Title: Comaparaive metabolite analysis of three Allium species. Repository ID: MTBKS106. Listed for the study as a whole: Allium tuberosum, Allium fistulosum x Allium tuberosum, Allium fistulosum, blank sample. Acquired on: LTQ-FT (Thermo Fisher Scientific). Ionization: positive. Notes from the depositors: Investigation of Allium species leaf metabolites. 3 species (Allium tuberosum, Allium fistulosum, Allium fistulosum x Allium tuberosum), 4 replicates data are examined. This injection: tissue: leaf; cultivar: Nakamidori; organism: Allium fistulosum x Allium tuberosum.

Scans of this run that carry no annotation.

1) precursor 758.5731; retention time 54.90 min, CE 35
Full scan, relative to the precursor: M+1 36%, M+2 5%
740.3724 471; 724.4973 161; 722.3842 97; 715.7285 137; 712.6663 207; 679.1949 150; 633.1616 190; 583.3261 99; 575.5253 236; 537.0480 155; 520.4893 361; 503.1027 121; 502.4345 999; 501.3393 83; 496.4365 742; 478.2456 300; 476.8167 104; 409.1505 79; 384.1606 242; 283.3134 152; 280.3226 146; 268.0985 91

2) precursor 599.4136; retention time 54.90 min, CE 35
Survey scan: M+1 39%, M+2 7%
581.3806 778; 563.3009 129; 543.3241 221; 507.3478 925; 431.3066 310; 419.3240 249; 413.3003 148; 391.2776 266; 387.3223 224; 377.2853 179; 365.3378 159; 313.3153 163; 299.1813 264; 287.3106 133; 247.2162 187; 235.1137 128; 233.1246 147; 223.0826 168; 221.1339 999; 209.2080 146; 207.2589 135; 181.1443 135

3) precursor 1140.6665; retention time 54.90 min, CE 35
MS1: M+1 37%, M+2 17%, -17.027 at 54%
1122.6077 279; 1121.5701 358; 1112.6477 22; 1111.5884 27; 1083.5575 35; 1082.6147 691; 1081.6339 999; 1054.7593 21; 1053.6210 27; 1011.5609 24; 1010.5769 44

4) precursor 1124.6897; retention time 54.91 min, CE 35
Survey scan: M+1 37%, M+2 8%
1106.6455 253; 1105.6555 226; 1096.5894 29; 1095.5977 33; 1067.6044 44; 1066.6420 956; 1065.6521 999; 1038.6948 39; 1037.7356 35; 995.6099 70; 994.5616 73; 863.6276 27

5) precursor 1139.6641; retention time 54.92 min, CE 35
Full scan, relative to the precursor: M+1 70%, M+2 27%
1122.8206 26; 1121.6005 384; 1082.6217 64; 1081.5895 999; 1053.5547 27; 1010.5255 37

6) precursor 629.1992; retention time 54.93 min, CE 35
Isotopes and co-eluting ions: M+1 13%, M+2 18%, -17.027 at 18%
612.1352 180; 611.0911 999; 598.3265 54; 596.9404 154; 593.9356 66; 586.3409 99; 585.1138 50; 583.2336 73; 582.4876 94; 576.3888 46; 569.3513 136; 528.5080 47; 478.2425 47; 445.9201 64; 416.3270 48; 415.3545 141; 371.9250 89; 371.0529 87; 356.2343 54; 353.1255 50; 284.9681 53; 207.1071 51

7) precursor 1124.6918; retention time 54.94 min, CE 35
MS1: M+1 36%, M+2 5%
1106.6671 243; 1105.7412 77; 1096.6526 43; 1067.6475 96; 1066.6263 999; 1065.7649 367; 1062.6698 20; 1038.6422 37; 995.7407 83; 994.7665 28

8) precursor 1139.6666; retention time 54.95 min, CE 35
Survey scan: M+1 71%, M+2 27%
1122.6853 44; 1121.5928 371; 1111.6276 27; 1082.5625 100; 1081.5408 999; 1053.5930 25; 1010.4946 35

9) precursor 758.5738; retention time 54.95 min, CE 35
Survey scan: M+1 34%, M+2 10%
740.5400 754; 722.4661 117; 706.9922 214; 695.5793 158; 576.0662 346; 575.3463 186; 560.6840 206; 555.1912 113; 532.5421 236; 531.1813 160; 520.2303 159; 503.5426 216; 502.5526 999; 496.2117 393; 478.5176 423; 477.8509 175; 429.3315 201; 426.2885 230; 413.0383 183; 371.0594 315; 282.1061 86; 281.0079 253

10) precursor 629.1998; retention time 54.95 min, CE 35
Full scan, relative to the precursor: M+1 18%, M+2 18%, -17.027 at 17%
612.1993 397; 611.2638 999; 610.5041 495; 597.4703 385; 596.6592 106; 593.5593 274; 586.4088 332; 584.4628 188; 583.4219 160; 569.2988 188; 568.1990 132; 516.2183 155; 500.2771 109; 436.3375 107; 415.1852 223; 371.8707 107; 371.0493 248; 356.1176 118; 319.3406 121; 309.0623 127; 223.2505 109; 221.1456 146

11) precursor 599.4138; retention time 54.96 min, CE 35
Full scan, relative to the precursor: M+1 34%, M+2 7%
581.4199 862; 567.2756 132; 563.4969 165; 543.3513 197; 507.3566 970; 431.3884 378; 419.3167 340; 413.2861 153; 391.3536 400; 387.3115 291; 377.2712 181; 375.1948 123; 364.8871 126; 313.2295 215; 299.2426 156; 287.1982 114; 247.2952 197; 223.2190 140; 221.1748 999; 209.1630 158; 203.1973 114; 181.0623 142

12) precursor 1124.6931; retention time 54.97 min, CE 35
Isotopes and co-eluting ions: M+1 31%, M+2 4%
1106.6902 239; 1105.6633 165; 1096.6741 29; 1095.6228 27; 1067.5970 57; 1066.6335 999; 1065.6290 698; 1038.7107 40; 1037.7213 24; 995.7159 67; 994.5775 63; 864.5613 29; 863.4771 24

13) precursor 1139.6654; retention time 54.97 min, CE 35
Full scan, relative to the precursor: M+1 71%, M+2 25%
1122.7145 38; 1121.6106 385; 1111.6562 27; 1082.6448 90; 1081.6166 999; 1053.5532 31; 1010.6495 30

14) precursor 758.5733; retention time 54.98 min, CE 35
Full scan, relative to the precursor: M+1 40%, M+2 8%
739.5067 293; 711.3425 184; 698.5586 138; 697.9539 188; 696.8670 136; 695.5831 253; 682.9020 376; 576.4066 126; 569.7182 162; 548.5655 295; 536.7399 143; 502.4102 999; 496.3363 745; 485.4235 239; 478.3208 604; 466.1041 190; 460.4816 123; 434.6832 171; 428.7898 120; 384.2960 203; 333.1681 134; 245.2282 124

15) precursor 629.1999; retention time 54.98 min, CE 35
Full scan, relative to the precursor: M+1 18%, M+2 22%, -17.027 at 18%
611.2749 999; 610.3932 358; 601.3716 97; 597.4688 266; 596.7858 124; 587.4326 84; 586.4001 259; 585.3135 128; 584.2149 130; 582.7841 103; 576.2914 96; 568.8315 129; 542.4216 101; 500.7519 88; 479.1226 143; 415.3991 159; 370.6998 119; 328.8928 170; 317.2010 93; 290.9649 97; 267.9612 103; 223.1370 150

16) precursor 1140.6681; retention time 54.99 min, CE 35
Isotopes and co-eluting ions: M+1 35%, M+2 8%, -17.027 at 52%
1122.6226 329; 1121.5903 386; 1112.6174 23; 1111.6978 21; 1083.6221 44; 1082.6080 825; 1081.5913 999; 1054.6810 29; 1053.5704 31; 1011.6050 32; 1010.5884 38

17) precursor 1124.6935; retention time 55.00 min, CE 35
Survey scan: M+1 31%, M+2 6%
1106.6560 231; 1105.6927 124; 1096.6689 47; 1067.7214 68; 1066.6010 999; 1065.6400 502; 1038.7017 35; 1037.6720 23; 995.5765 73; 994.5361 36

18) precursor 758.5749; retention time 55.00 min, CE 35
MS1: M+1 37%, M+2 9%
741.6638 367; 740.5480 362; 712.7985 214; 700.1206 53; 659.4933 97; 630.3162 56; 611.1384 163; 553.2651 508; 548.6693 156; 520.2256 340; 518.7479 107; 502.3916 999; 496.2659 509; 478.3442 221; 459.4210 103; 449.9151 237; 447.3638 141; 327.2170 157; 313.0829 53; 281.2227 353; 265.1844 157; 249.2533 110

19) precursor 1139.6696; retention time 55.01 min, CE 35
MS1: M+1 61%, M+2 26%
1122.6504 38; 1121.6008 414; 1111.7202 30; 1082.6494 101; 1081.5547 999; 1053.6238 39; 1010.5999 44

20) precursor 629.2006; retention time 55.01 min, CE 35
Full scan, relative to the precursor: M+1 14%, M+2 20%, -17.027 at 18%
612.3928 160; 611.2687 999; 610.4236 547; 597.1826 156; 593.5003 127; 587.3703 185; 586.1997 779; 585.3782 201; 583.2685 215; 582.5222 133; 570.1503 133; 569.4027 302; 542.9533 172; 478.4937 161; 445.4338 131; 416.1324 136; 415.4012 250; 414.1831 173; 372.0109 258; 371.1683 183; 317.3163 121; 183.1884 123

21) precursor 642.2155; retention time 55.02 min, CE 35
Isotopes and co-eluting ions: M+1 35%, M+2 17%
624.2735 49; 623.2722 122; 613.2788 49; 610.2689 44; 609.3337 122; 598.3428 195; 597.2986 459; 592.6224 77; 581.4263 97; 565.2359 61; 538.4130 66; 444.9155 414; 429.0538 250; 370.9368 999; 355.0943 813; 341.0406 83; 296.9129 60; 281.1806 113; 266.9861 300; 223.0762 199; 207.1351 115; 191.0463 44

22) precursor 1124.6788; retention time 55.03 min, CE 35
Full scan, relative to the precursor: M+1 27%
1106.6880 187; 1105.6660 219; 1096.7332 26; 1095.6722 34; 1066.6670 718; 1065.7432 999; 1038.6453 30; 1037.7373 34; 995.6276 53; 994.6055 67; 863.5209 30

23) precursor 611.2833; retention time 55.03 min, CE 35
593.2520 37; 579.2914 91; 578.2563 275; 450.2565 195; 449.1951 999; 448.1630 407; 437.2401 135; 436.2200 62; 435.3338 38; 399.2905 163; 398.2538 895; 397.2790 471; 369.3160 88; 368.1588 66; 367.1927 28; 366.2078 141; 365.1614 63; 337.1993 32; 237.1923 35; 236.2039 48; 196.1819 61; 195.1249 139

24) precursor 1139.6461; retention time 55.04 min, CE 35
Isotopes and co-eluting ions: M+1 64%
1122.6625 39; 1121.6321 386; 1111.6357 29; 1082.6272 89; 1081.6176 999; 1053.6543 27; 1010.5726 44

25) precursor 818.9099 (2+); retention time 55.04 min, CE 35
1181.5010 116; 1180.5781 193; 1165.5745 131; 1164.5000 299; 1063.4446 126; 809.5381 212; 802.1511 127; 801.0677 689; 795.6982 131; 787.4960 153; 786.5950 721; 778.5380 192; 777.8651 367; 745.1389 390; 744.3232 999; 736.6052 641; 735.5787 393; 730.3284 121; 688.4968 301; 687.6870 400; 680.1095 431; 674.0534 148

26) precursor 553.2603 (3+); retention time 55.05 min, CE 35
747.1100 327; 733.0295 384; 701.5583 438; 691.0573 999; 690.2997 802; 681.6358 253; 676.5237 517; 632.5882 398; 631.7756 409; 622.0220 394; 576.1404 191; 575.2884 480; 547.5044 243; 541.8013 448; 538.1561 224; 533.5108 261; 529.5419 206; 519.7982 250; 481.0822 293; 457.0186 356; 451.4999 235; 425.8102 279

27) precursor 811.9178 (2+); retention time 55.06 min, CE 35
1223.5591 39; 1222.5771 78; 1166.5835 58; 1165.5333 189; 1164.5671 78; 1066.4990 75; 1065.5626 40; 995.5440 41; 802.1805 89; 793.6602 102; 789.5494 37; 788.5735 218; 737.5070 413; 736.8023 999; 728.2114 89; 723.5662 66; 722.8337 124; 681.0439 192; 680.2229 482; 666.6069 111; 665.9877 56; 308.2382 33

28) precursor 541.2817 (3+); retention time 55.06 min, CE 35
736.9819 999; 736.3085 988; 680.0414 74; 626.3310 34; 582.9380 33; 525.7842 141; 524.6413 20; 510.2859 50; 509.5537 167; 498.2770 41; 497.6604 53; 491.4046 205; 482.1989 22; 456.3023 29

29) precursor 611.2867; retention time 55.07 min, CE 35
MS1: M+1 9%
593.3847 44; 579.3305 106; 578.2137 339; 450.2285 192; 449.2385 999; 448.1904 378; 437.1613 143; 436.2570 64; 435.4423 34; 399.2373 187; 398.2486 870; 397.2313 410; 370.2289 22; 369.2601 101; 368.1898 56; 367.2776 34; 366.3013 119; 365.1604 68; 237.1577 49; 236.1256 69; 196.1674 51; 195.2007 100

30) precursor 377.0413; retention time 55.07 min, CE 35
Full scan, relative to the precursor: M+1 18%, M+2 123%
309.0006 999; 308.0009 330

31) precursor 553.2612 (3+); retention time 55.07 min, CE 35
746.9829 161; 733.0433 313; 701.9135 143; 691.4929 152; 690.5732 999; 677.0262 310; 676.2637 211; 631.9951 542; 622.5565 140; 621.7434 165; 576.0053 208; 575.2929 187; 547.4058 133; 541.9290 476; 538.4760 189; 533.7366 236; 529.5849 136; 527.6477 121; 460.6184 141; 457.0464 232; 451.2769 134; 426.0324 237

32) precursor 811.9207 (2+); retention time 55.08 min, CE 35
1223.5857 29; 1222.5579 62; 1221.5510 27; 1166.5142 57; 1165.5718 132; 1164.6245 71; 1066.4624 58; 1065.3821 31; 995.5208 31; 802.2872 79; 793.7119 72; 788.5603 203; 738.0634 64; 736.9737 999; 728.4771 41; 727.7825 30; 723.6483 53; 722.8783 93; 681.0698 159; 680.2663 411; 667.1187 36; 666.3460 94

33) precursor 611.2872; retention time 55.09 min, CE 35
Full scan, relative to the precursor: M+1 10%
593.2900 51; 592.3039 39; 579.2404 78; 578.2535 339; 450.2138 221; 449.2267 999; 448.2089 402; 438.2798 34; 437.1846 142; 436.2693 67; 399.2603 192; 398.3102 992; 397.3174 473; 369.2964 114; 368.2341 58; 367.3169 41; 366.2582 118; 365.2354 51; 236.2397 59; 196.1831 71; 195.1147 139; 174.1733 33

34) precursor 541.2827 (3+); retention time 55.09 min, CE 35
736.5985 999; 680.0922 47; 582.8762 21; 525.8758 31; 525.2387 23; 509.7495 95; 497.9783 30; 491.4385 119

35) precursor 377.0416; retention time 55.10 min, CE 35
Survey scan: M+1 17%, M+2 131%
308.9854 999; 307.9883 340

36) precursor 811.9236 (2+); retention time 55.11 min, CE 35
1222.5984 47; 1221.5831 21; 1166.5271 47; 1165.5490 143; 1164.5432 53; 1066.4711 59; 1065.4471 26; 995.4727 26; 802.1804 67; 794.5859 22; 793.5925 86; 789.0579 58; 788.3792 140; 737.9651 83; 736.9553 999; 728.2217 41; 723.0565 120; 681.0738 158; 680.2867 356; 667.0132 48; 666.2425 99

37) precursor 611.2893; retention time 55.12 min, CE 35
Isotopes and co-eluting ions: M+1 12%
593.3773 48; 592.2144 30; 579.1951 120; 578.2430 297; 450.3473 267; 449.2775 999; 448.2341 393; 438.2532 34; 437.1558 127; 436.1650 70; 435.3170 37; 399.2657 232; 398.2830 987; 397.2932 432; 369.1923 103; 368.2511 65; 367.3026 41; 366.2419 125; 237.2039 48; 236.1368 58; 196.1187 65; 195.0911 122

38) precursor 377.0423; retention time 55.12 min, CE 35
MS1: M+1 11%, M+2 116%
308.9645 999; 308.0392 387

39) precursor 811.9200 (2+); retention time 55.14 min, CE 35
1223.5719 30; 1222.5819 86; 1166.5210 64; 1165.5645 158; 1164.6241 103; 1066.5295 61; 1065.6321 46; 802.5053 67; 801.8626 31; 794.5622 27; 793.7060 97; 789.5591 25; 788.5427 245; 737.5643 343; 736.8417 999; 728.5360 36; 727.8477 41; 723.0211 147; 681.4599 49; 680.3854 662; 667.0117 54; 666.2855 106

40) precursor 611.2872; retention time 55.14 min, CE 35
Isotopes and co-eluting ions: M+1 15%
593.3008 38; 579.3578 87; 578.2346 311; 450.1746 194; 449.2305 999; 448.2552 449; 437.1869 141; 436.2838 85; 435.1757 28; 399.2109 220; 398.2499 979; 397.2252 459; 369.1699 89; 368.1907 57; 367.2213 42; 366.2200 116; 365.2297 64; 237.2137 46; 236.1146 61; 196.1734 64; 195.0915 135; 174.1750 30

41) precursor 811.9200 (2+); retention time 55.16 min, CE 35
1222.6329 95; 1166.5924 132; 1165.4832 228; 1164.4998 96; 1066.4902 108; 1065.4604 46; 995.4832 61; 802.2349 85; 794.5551 45; 793.7400 134; 789.0172 191; 788.3504 158; 737.4786 766; 736.7321 999; 728.6996 40; 727.9042 58; 723.6057 75; 722.8275 115; 681.0057 335; 680.2510 638; 667.2712 42; 666.3265 167

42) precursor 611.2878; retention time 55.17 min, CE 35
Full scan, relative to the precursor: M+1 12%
593.3420 42; 592.3906 31; 579.2778 101; 578.2403 343; 450.2399 237; 449.2581 925; 448.2329 425; 437.1722 140; 436.2896 97; 435.3032 41; 399.2744 211; 398.2831 999; 397.2793 488; 369.2546 81; 368.2991 61; 366.2311 108; 365.3047 54; 237.1473 41; 236.0876 62; 196.1240 55; 195.0647 126; 174.1466 30

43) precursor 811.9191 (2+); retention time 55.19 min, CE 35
1223.6455 42; 1222.6753 88; 1221.7263 45; 1166.5095 67; 1165.6035 161; 1164.7385 105; 1067.5603 36; 1066.5339 60; 1065.5702 33; 802.5034 52; 801.8751 29; 793.8735 109; 789.4810 45; 788.5717 271; 737.5464 385; 736.8734 999; 728.2017 45; 723.0333 178; 681.1287 208; 680.3440 476; 667.0366 63; 666.2689 100

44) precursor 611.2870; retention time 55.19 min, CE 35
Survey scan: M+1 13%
593.3231 31; 592.3959 31; 579.3149 96; 578.2967 283; 577.6192 40; 450.2339 204; 449.2325 999; 448.2010 411; 437.1766 123; 436.1919 74; 399.1873 166; 398.2447 954; 397.2474 401; 369.2744 84; 368.2300 42; 367.2330 35; 366.2497 108; 365.2354 44; 237.2368 39; 236.1993 64; 196.1654 63; 195.0664 147

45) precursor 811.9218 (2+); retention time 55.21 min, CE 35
1222.5999 64; 1166.5571 59; 1165.5828 134; 1164.6426 69; 1066.4392 48; 1065.4431 27; 995.4948 29; 994.4153 25; 802.3071 63; 794.6486 35; 793.6329 75; 788.6202 199; 738.0637 63; 736.9476 999; 728.5875 28; 727.8965 31; 723.5684 26; 722.8802 109; 681.0497 162; 680.2542 359; 667.1252 39; 666.2700 85

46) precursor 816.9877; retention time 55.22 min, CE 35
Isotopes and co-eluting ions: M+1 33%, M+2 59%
621.1600 21; 619.0836 51; 536.0388 50; 535.0510 60; 533.9325 170; 531.8773 39; 458.7066 21; 457.7030 46; 456.9924 27; 456.1142 31; 442.9792 31; 441.9533 430; 440.9058 204; 439.9284 999; 439.0712 135; 437.9561 260; 348.0098 64; 346.0651 145; 344.0569 85; 259.9176 21; 244.1513 34; 242.0741 61

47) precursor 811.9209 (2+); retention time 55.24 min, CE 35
1223.7006 37; 1222.7275 91; 1221.8613 50; 1166.5356 88; 1165.5376 252; 1164.5278 100; 1066.5906 96; 1065.4891 45; 995.5920 34; 994.5347 35; 802.2814 132; 794.4916 51; 793.6873 93; 788.5977 326; 737.5363 564; 736.7568 999; 728.7231 59; 723.1199 155; 681.0717 269; 680.2532 559; 667.0374 54; 666.2645 151

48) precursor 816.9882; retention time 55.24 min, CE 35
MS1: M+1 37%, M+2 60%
722.9628 22; 621.1740 34; 619.2274 63; 535.9391 76; 534.9578 28; 533.9752 166; 531.9059 37; 458.8189 26; 457.5576 75; 443.0151 44; 441.9674 482; 440.9974 235; 439.9312 999; 439.1898 163; 437.9737 293; 347.9640 62; 347.2361 31; 345.9030 170; 344.0325 88; 244.0955 50; 243.1026 26; 242.0131 95

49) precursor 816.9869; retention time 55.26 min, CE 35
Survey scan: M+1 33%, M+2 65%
723.0046 29; 621.1249 28; 620.2136 33; 619.1324 63; 535.9806 65; 535.0476 33; 534.0685 148; 533.1677 37; 531.8900 40; 457.5117 67; 455.6691 29; 442.9803 32; 441.9919 432; 440.9688 193; 439.9670 999; 439.0033 114; 437.9265 287; 348.0505 55; 345.9123 191; 343.9573 97; 244.0814 56; 242.1552 67

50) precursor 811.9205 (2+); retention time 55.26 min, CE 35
1223.7275 37; 1222.6302 54; 1166.5845 73; 1165.5894 133; 1164.6251 73; 1067.6112 31; 1066.6147 63; 1065.4771 33; 995.5981 36; 802.2857 82; 794.1193 67; 793.3459 42; 789.0731 112; 788.3348 92; 738.0126 110; 736.9771 999; 728.4883 48; 723.0649 100; 681.3428 70; 680.5345 473; 679.7668 79; 666.5440 98

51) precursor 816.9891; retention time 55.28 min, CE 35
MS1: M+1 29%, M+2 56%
722.8456 28; 621.2131 29; 619.0831 47; 535.8558 55; 534.8945 61; 533.9456 93; 533.2084 36; 531.9584 32; 457.5081 65; 455.5231 34; 441.9540 431; 441.0021 212; 440.0018 999; 439.1100 135; 438.0018 246; 347.9521 52; 347.0089 30; 345.9573 157; 345.1488 28; 344.0408 72; 243.9606 43; 242.0968 68

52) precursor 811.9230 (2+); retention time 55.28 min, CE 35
1222.5649 77; 1221.6077 38; 1166.5656 72; 1165.5316 176; 1164.5557 81; 1066.5282 66; 1065.5471 49; 995.4882 46; 802.1377 95; 794.0401 71; 793.3229 54; 789.0633 104; 788.4409 188; 737.5214 469; 736.7805 999; 728.5797 34; 723.6235 70; 722.8544 141; 681.0893 213; 680.2564 456; 667.1021 34; 666.2922 121

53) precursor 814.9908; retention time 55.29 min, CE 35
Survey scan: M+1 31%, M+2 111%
720.7736 31; 619.0637 63; 618.4380 33; 617.0385 57; 534.0876 144; 532.8675 40; 531.9875 135; 456.7242 25; 455.5483 72; 441.0518 61; 439.9357 999; 438.8739 172; 437.9303 766; 346.0317 110; 344.9257 24; 343.9949 158; 342.0463 59; 260.0518 23; 244.1519 29; 242.0046 88

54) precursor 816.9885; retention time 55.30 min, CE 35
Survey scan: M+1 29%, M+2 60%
722.8060 26; 620.1018 31; 619.1439 51; 535.9622 70; 534.9738 42; 533.9940 121; 532.0033 40; 458.4663 30; 457.5430 59; 456.7714 32; 455.8646 26; 443.1046 47; 442.0239 451; 440.9968 184; 439.9719 999; 439.1025 182; 437.9255 248; 348.0452 56; 346.0575 169; 343.9579 79; 244.0091 62; 242.1717 68

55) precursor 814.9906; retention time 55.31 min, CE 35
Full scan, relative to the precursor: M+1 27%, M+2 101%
720.9189 35; 619.0959 76; 617.0844 55; 534.0219 122; 533.0624 31; 531.9919 89; 457.7660 46; 456.9421 51; 454.9431 35; 440.9601 52; 439.9391 999; 438.9223 177; 437.9639 860; 346.0523 142; 345.0918 22; 343.9443 147; 342.0571 35; 244.1018 37; 242.1183 87

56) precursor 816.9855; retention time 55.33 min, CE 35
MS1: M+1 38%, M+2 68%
621.1892 28; 619.0770 50; 536.0390 69; 535.0207 30; 533.8974 148; 533.0471 30; 531.9251 44; 459.6666 41; 456.7687 38; 443.0796 23; 441.9649 470; 441.0430 223; 439.9574 999; 439.1277 195; 437.9750 285; 347.9603 77; 347.0801 24; 345.9678 183; 344.9826 31; 344.0801 83; 243.9950 47; 242.1236 86

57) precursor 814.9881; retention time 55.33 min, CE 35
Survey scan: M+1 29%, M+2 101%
720.8904 45; 619.0230 55; 617.1539 46; 534.0547 108; 533.2070 40; 531.9319 89; 457.3092 76; 456.2245 23; 455.3541 45; 441.0345 55; 440.0044 999; 439.1597 242; 437.9775 778; 346.0828 150; 345.2707 40; 343.9823 150; 341.8290 24; 244.1150 21; 242.1026 77

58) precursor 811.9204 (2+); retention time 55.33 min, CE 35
1223.5576 36; 1222.6536 77; 1221.7048 46; 1166.5808 79; 1165.5637 210; 1164.5448 81; 1066.4741 61; 1065.4573 45; 995.4465 37; 802.2436 98; 794.0106 106; 793.2930 56; 788.5589 245; 737.5236 409; 736.7756 999; 728.1094 73; 723.7449 50; 722.8994 171; 681.0356 211; 680.2496 483; 666.5927 116; 665.9196 58

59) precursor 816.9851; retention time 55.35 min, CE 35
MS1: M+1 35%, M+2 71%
722.7963 37; 621.1136 39; 619.1332 62; 536.0000 51; 535.0325 36; 533.9922 116; 533.0842 29; 532.0099 38; 458.7090 33; 457.5344 72; 455.5232 30; 442.9501 34; 441.9559 479; 440.9182 222; 439.9533 999; 439.1149 165; 437.9692 279; 347.9287 55; 345.9312 170; 343.9673 91; 244.0397 37; 242.0684 81

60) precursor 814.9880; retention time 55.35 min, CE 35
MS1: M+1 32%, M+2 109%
720.8202 41; 619.1690 65; 618.1066 21; 617.2156 43; 535.0645 22; 533.8525 165; 532.0579 111; 457.5419 56; 455.5325 66; 440.9948 42; 439.9691 999; 438.9673 178; 437.9131 741; 346.0421 117; 344.0579 125; 342.0300 26; 260.0817 21; 244.2454 24; 242.0919 104

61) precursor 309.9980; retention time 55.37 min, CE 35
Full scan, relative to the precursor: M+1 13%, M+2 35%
281.9753 999; 281.2526 70; 267.9095 514; 247.0414 92; 246.0680 548; 244.0662 306; 239.9948 34; 211.1853 24; 210.1527 34; 209.0601 67; 208.0096 51; 203.9729 206; 202.1263 94; 180.1005 22; 177.0262 61; 174.9631 33

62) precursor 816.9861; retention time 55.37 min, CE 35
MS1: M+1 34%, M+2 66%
722.7809 24; 621.1230 26; 620.1386 29; 619.1149 52; 536.0344 52; 534.9712 39; 533.9400 148; 532.9625 26; 531.9523 44; 457.5403 86; 443.0989 29; 441.9351 446; 440.9717 187; 439.9507 999; 439.0406 143; 437.9860 279; 348.0461 65; 347.1392 35; 345.8918 183; 343.9669 84; 244.1098 33; 242.1061 83

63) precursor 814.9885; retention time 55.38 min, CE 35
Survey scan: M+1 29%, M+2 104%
720.9600 27; 619.1328 47; 618.2443 22; 617.0703 35; 533.9540 149; 533.1281 32; 532.0197 110; 457.8027 44; 457.1752 42; 456.4641 23; 455.5124 43; 440.9433 51; 439.9302 999; 439.0176 177; 437.9562 914; 346.0630 158; 344.9731 37; 344.0001 160; 342.0381 40; 244.1430 39; 242.0763 105
